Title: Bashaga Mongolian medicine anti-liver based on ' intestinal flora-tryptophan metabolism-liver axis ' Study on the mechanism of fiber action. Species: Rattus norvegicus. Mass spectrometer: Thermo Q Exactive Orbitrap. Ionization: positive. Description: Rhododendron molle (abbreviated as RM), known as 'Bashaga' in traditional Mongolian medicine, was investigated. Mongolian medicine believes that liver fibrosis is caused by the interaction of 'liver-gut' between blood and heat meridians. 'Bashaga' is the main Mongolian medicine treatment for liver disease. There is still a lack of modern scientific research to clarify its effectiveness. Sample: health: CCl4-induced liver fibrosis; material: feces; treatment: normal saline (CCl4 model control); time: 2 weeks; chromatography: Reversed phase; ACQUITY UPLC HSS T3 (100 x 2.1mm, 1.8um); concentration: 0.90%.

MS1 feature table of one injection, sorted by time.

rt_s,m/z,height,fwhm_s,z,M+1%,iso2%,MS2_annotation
474,277.216,3.3e6,11,-,-,-,C18H29O2+
474,249.185,2.3e6,9,1,17,-,
481,468.309,2.9e6,11,1,28,-,LPE 17:0; C22H46NO7P [M+H]+
483,263.237,3.0e7,11,1,19,2,
483,299.258,1.0e7,9,1,19,-,C18H35O3+
483,245.226,7.8e6,11,1,18,-,C18H29+
485,355.178,3.7e6,9,1,17,39,
485,295.227,2.9e6,9,1,20,-,C18H31O3+
485,464.314,2.1e6,9,1,21,-,
485,351.251,2.0e6,13,1,23,-,
487,423.362,2.3e6,11,1,33,-,
491,277.180,9.7e6,9,1,19,-,
491,262.144,3.9e6,9,1,15,-,
498,124.087,3.8e6,9,-,-,-,
500,439.357,2.8e6,9,1,30,-,
504,279.232,8.2e6,9,1,18,-,
504,297.243,5.2e6,9,1,20,-,
507,214.217,2.2e6,9,-,-,-,C13H28NO+
509,379.285,3.7e6,9,1,25,-,C23H39O4+
511,131.163,3.3e6,72,-,-,-,
515,149.024,2.4e7,11,1,8,-,
515,279.159,4.6e6,11,1,17,-,
515,205.086,3.5e6,11,1,14,-,C12H13O3+
518,279.232,8.0e6,9,-,-,-,
518,297.243,5.4e6,11,1,17,-,
518,326.197,2.4e6,9,-,-,-,
520,441.373,4.6e6,9,1,29,-,
522,455.352,1.5e7,9,1,33,-,
522,359.295,9.9e6,9,1,25,-,
522,437.342,4.4e6,9,1,29,-,C30H45O2+
522,284.267,3.1e6,9,-,-,-,
526,131.163,3.2e6,7,-,-,-,
526,124.087,2.8e6,11,1,7,-,
528,482.325,7.1e6,9,1,25,-,
531,353.269,4.3e6,6,1,22,-,
533,283.263,8.9e7,9,1,20,2,
533,265.253,7.7e7,9,1,20,2,C18H34O2 [M+H-H2O]+
533,247.242,1.8e7,9,1,17,-,C18H31+
533,398.220,1.1e7,9,1,18,35,
533,425.342,6.5e6,11,1,31,-,
533,439.247,4.9e6,9,1,23,35,
533,396.220,4.8e6,9,1,23,-,
533,213.185,3.1e6,9,-,-,-,C13H25O2+
533,199.170,2.8e6,9,-,-,-,
533,181.159,2.5e6,9,-,-,-,
533,227.201,2.5e6,9,-,-,-,
533,195.175,2.5e6,9,-,-,-,
533,466.306,2.4e6,6,-,-,-,
533,163.148,2.3e6,9,-,-,-,C12H19+
533,185.154,2.3e6,9,-,-,-,
533,209.190,2.1e6,9,1,15,-,C14H25O+
533,167.143,2.1e6,9,-,-,-,
533,149.133,2.1e6,9,-,-,-,
533,171.138,2.1e6,9,-,-,-,
535,427.357,2.2e7,11,1,30,-,C29H47O2+
535,409.347,1.9e7,11,1,30,4,C29H45O+
535,177.164,3.9e6,11,1,14,-,
535,391.336,3.0e6,9,1,35,-,
537,441.373,8.7e6,11,1,30,5,
537,423.362,7.8e6,13,1,30,6,
539,324.290,4.7e7,9,1,22,2,C20H38NO2+
539,512.380,2.2e6,9,-,-,-,C25H54NO9+
541,112.018,7.8e6,117,-,-,-,
543,468.353,2.7e6,13,1,23,-,
543,365.305,2.3e6,9,1,24,-,C23H41O3+
546,524.371,6.8e6,9,1,29,5,LPC 18:0; C26H54NO7P [M+H]+
546,485.356,2.6e6,9,2,50,-,
548,457.368,3.7e6,13,1,29,-,C30H49O3+
548,463.343,3.2e6,9,2,41,-,
550,124.087,6.6e6,11,1,7,-,
550,441.330,2.6e6,9,2,43,-,
550,424.327,2.1e6,11,1,20,-,
552,299.258,2.0e7,9,1,19,-,
552,281.248,5.6e6,9,1,16,-,C18H33O2+
552,253.253,5.4e6,9,1,19,-,C17H33O+
552,263.237,3.9e6,9,-,-,-,
554,820.599,3.0e6,9,1,42,-,
554,380.301,3.0e6,6,1,14,-,
556,455.334,9.6e6,9,1,26,11,C24H48NaO6+
556,776.572,3.5e6,13,1,44,14,C38H82NO14+
558,441.373,2.8e8,8,1,33,5,
558,423.362,1.7e8,8,1,33,5,
558,405.352,1.0e7,8,1,31,-,
558,217.195,7.1e6,8,1,19,-,C16H25+
558,203.180,6.7e6,8,1,15,-,
558,383.331,5.3e6,8,1,25,-,C27H43O+
558,219.174,5.2e6,8,1,20,-,
558,189.164,5.1e6,8,1,15,-,C14H21+
558,221.190,5.1e6,8,1,17,-,
558,207.175,5.0e6,8,-,-,-,
558,247.206,4.1e6,8,1,21,-,
558,233.190,4.0e6,8,1,9,-,C16H25O+
558,177.164,3.3e6,8,1,15,-,
558,215.180,3.2e6,8,1,12,-,
558,365.320,3.0e6,8,1,24,-,
558,201.164,2.9e6,8,1,17,-,
558,482.399,2.7e6,8,1,36,-,C32H52NO2+
558,175.148,2.5e6,8,-,-,-,
558,195.175,2.5e6,8,-,-,-,
558,466.330,2.5e6,8,1,32,-,
558,229.195,2.4e6,8,-,-,-,
558,411.362,2.3e6,8,1,27,-,
558,245.190,2.2e6,8,-,-,-,
558,149.133,2.1e6,8,-,-,-,
558,191.180,2.1e6,8,-,-,-,
558,147.117,2.1e6,8,-,-,-,
558,205.159,2.0e6,8,-,-,-,
561,688.520,7.7e6,13,1,39,8,
561,732.546,6.0e6,8,1,40,11,
561,428.152,2.2e6,8,1,19,97,
565,644.494,8.1e6,8,1,33,7,
567,600.468,6.3e6,10,1,36,7,C30H62O10 [M+NH4]+
569,556.442,6.2e6,10,1,28,-,
569,269.248,4.0e6,8,-,-,-,
569,293.248,3.0e6,8,1,20,-,
571,512.416,5.2e6,8,1,25,-,
575,124.087,8.9e6,9,-,-,-,
575,468.390,3.2e6,9,1,28,-,
577,300.290,3.3e7,9,1,17,-,
577,407.316,3.7e6,7,-,-,-,C25H43O4+
577,570.422,2.7e6,11,1,29,-,
577,319.284,2.1e6,9,-,-,-,Triethylene Glycol Monododecyl Ether; C18H38O4 [M+H]+
580,337.274,2.3e7,9,1,22,-,
580,263.237,2.3e7,9,1,20,-,C18H31O+
580,355.284,2.2e7,9,1,24,-,
580,245.227,8.2e6,9,1,19,-,C18H29+
580,226.619,3.2e6,9,-,-,-,
580,247.132,2.6e6,9,2,24,-,
582,526.395,3.9e6,9,1,24,-,C26H56NO9+
582,512.504,3.4e6,9,1,32,-,
584,479.314,3.0e6,9,1,28,-,
586,439.357,1.2e8,9,1,32,5,
586,421.347,3.7e7,9,1,33,-,
586,245.190,4.1e6,9,-,-,-,C17H25O+
586,482.369,3.7e6,11,1,23,-,
586,381.315,3.6e6,9,1,27,-,C27H41O+
586,219.174,3.1e6,9,-,-,-,
586,207.175,2.1e6,9,-,-,-,
586,409.347,2.1e6,9,-,-,-,C29H45O+
588,279.232,1.0e7,9,1,17,-,C18H31O2+
588,462.275,3.0e6,6,1,30,-,
588,335.152,2.4e6,9,-,-,-,
590,438.343,4.6e6,11,-,-,-,
590,467.327,2.1e6,6,-,-,-,
592,313.274,1.3e7,9,1,21,-,
592,281.248,8.3e6,9,1,18,-,
597,309.243,5.1e6,11,1,21,-,
597,394.317,3.1e6,11,1,24,-,C20H44NO6+
597,331.224,2.9e6,11,1,21,-,
599,326.305,3.7e7,9,1,20,-,
601,295.263,3.7e7,9,1,21,-,
601,263.237,2.2e7,9,1,19,2,
601,245.226,7.1e6,9,-,-,-,C18H29+
603,124.087,6.6e6,19,-,-,-,C6H10N3+
605,131.534,7.2e6,30,-,-,-,
608,329.248,2.3e6,9,-,-,-,C22H33O2+
612,256.264,3.6e6,8,-,-,-,
614,375.326,5.3e6,8,1,25,-,
614,338.342,2.3e6,13,1,22,-,C22H44NO+
614,393.336,2.2e6,10,1,28,-,C25H45O3+
618,111.021,6.1e7,49,1,0,6,
618,423.362,2.7e7,8,1,33,4,
618,112.018,2.3e7,47,-,-,-,
618,131.534,1.3e7,45,-,-,-,
618,567.405,7.2e6,6,1,40,-,
618,110.522,5.9e6,47,-,-,-,
618,111.522,5.7e6,43,-,-,-,
618,441.373,5.3e6,8,1,36,-,C30H49O2+
618,109.023,4.3e6,15,-,-,-,
618,448.295,3.1e6,8,1,31,-,
618,409.310,2.0e6,8,1,31,-,C28H41O2+
620,141.984,1.3e7,64,1,4,13,
620,181.015,7.6e6,66,1,7,-,
620,311.258,4.8e6,9,1,21,-,
620,156.991,3.4e6,51,-,-,-,
620,333.240,2.8e6,9,1,26,-,C19H34NaO3+
622,139.988,3.4e7,60,-,-,-,
622,113.964,7.2e6,21,-,-,-,
622,207.018,4.3e6,60,1,9,-,
622,305.248,3.4e6,9,1,23,-,
622,361.167,2.0e6,6,-,-,-,
624,196.017,2.2e6,45,-,-,-,
627,110.021,7.1e7,47,-,-,-,
627,132.531,5.3e6,28,-,-,-,
627,109.522,2.6e6,28,-,-,-,
629,182.985,8.2e6,49,1,5,59,
629,183.010,2.8e6,64,-,-,-,
629,411.362,2.8e6,9,1,31,-,C29H47O+
629,186.981,2.1e6,85,-,-,-,
629,495.345,2.1e6,9,-,-,-,
629,223.989,2.0e6,45,-,-,-,
631,154.990,3.3e7,42,1,4,-,
631,113.964,7.3e6,21,-,-,-,
631,169.977,7.2e6,42,1,4,-,
631,205.017,7.2e6,49,1,6,-,
631,163.991,3.2e6,34,-,-,-,
631,138.995,2.9e6,42,-,-,-,
631,256.264,2.4e6,9,-,-,-,C16H34NO+
631,152.995,2.0e6,42,-,-,-,
633,337.167,7.6e6,9,1,19,39,
